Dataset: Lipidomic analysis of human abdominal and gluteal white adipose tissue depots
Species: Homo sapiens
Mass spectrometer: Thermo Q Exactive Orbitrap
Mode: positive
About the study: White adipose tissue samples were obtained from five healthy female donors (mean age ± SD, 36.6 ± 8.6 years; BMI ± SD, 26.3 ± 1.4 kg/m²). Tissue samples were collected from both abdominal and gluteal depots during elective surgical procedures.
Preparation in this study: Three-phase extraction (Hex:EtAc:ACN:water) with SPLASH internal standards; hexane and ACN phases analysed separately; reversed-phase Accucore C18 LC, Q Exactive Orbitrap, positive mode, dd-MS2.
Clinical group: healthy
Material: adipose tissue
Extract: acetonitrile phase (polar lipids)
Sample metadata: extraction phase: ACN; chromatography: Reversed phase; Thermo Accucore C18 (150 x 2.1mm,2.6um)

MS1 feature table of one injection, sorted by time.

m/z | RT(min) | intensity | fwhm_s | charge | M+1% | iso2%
878.7444 | 16.79 | 5.6e4 | 19 | - | - | -
698.5947 | 16.79 | 5.6e4 | 59 | - | - | -
852.7989 | 16.79 | 4.0e4 | 27 | - | - | -
408.9195 | 16.84 | 6.8e4 | 675 | - | - | -
371.1021 | 16.84 | 6.7e4 | 78 | - | - | -
891.7867 | 16.84 | 5.3e4 | 16 | - | - | -
896.7978 | 16.84 | 5.0e4 | 78 | - | - | -
839.7530 | 16.84 | 4.6e4 | 27 | - | - | -
255.1960 | 16.84 | 4.3e4 | 16 | - | - | -
527.4056 | 16.89 | 4.8e4 | 33 | - | - | -
565.6044 | 16.93 | 2.3e5 | 13 | - | - | -
429.8444 | 16.93 | 4.4e4 | 30 | - | - | -
659.4835 | 16.97 | 5.5e4 | 78 | - | - | -
445.9720 | 16.97 | 5.4e4 | 43 | - | - | -
341.2330 | 16.97 | 5.3e4 | 65 | - | - | -
479.1076 | 16.97 | 5.1e4 | 195 | - | - | -
502.4115 | 16.97 | 4.6e4 | 19 | - | - | -
650.6466 | 17.02 | 1.6e5 | 16 | - | - | -
724.6467 | 17.02 | 6.2e4 | 35 | - | - | -
283.2269 | 17.02 | 5.1e4 | 67 | - | - | -
476.9074 | 17.02 | 4.9e4 | 35 | - | - | -
1054.3001 | 17.07 | 5.3e5 | 13 | 1 | 95 | 92
737.5761 | 17.07 | 2.0e5 | 11 | - | - | -
732.6187 | 17.07 | 1.6e5 | 13 | - | - | -
672.6283 | 17.07 | 1.5e5 | 11 | - | - | -
363.2941 | 17.07 | 5.0e4 | 54 | - | - | -
845.8016 | 17.07 | 5.0e4 | 13 | - | - | -
317.8863 | 17.07 | 4.5e4 | 16 | - | - | -
532.8833 | 17.11 | 5.6e4 | 92 | - | - | -
307.1904 | 17.11 | 4.2e4 | 62 | - | - | -
333.3353 | 17.11 | 4.1e4 | 22 | - | - | -
698.6304 | 17.15 | 7.1e4 | 38 | - | - | -
755.6196 | 17.15 | 5.9e4 | 19 | - | - | -
454.8666 | 17.15 | 4.8e4 | 24 | - | - | -
843.7354 | 17.20 | 2.0e5 | 32 | 1 | 55 | -
744.6543 | 17.20 | 7.9e4 | 11 | - | - | -
294.2412 | 17.20 | 5.0e4 | 62 | - | - | -
450.3589 | 17.20 | 4.6e4 | 40 | - | - | -
538.5403 | 17.25 | 4.8e4 | 27 | - | - | -
504.3211 | 17.29 | 3.8e4 | 30 | - | - | -
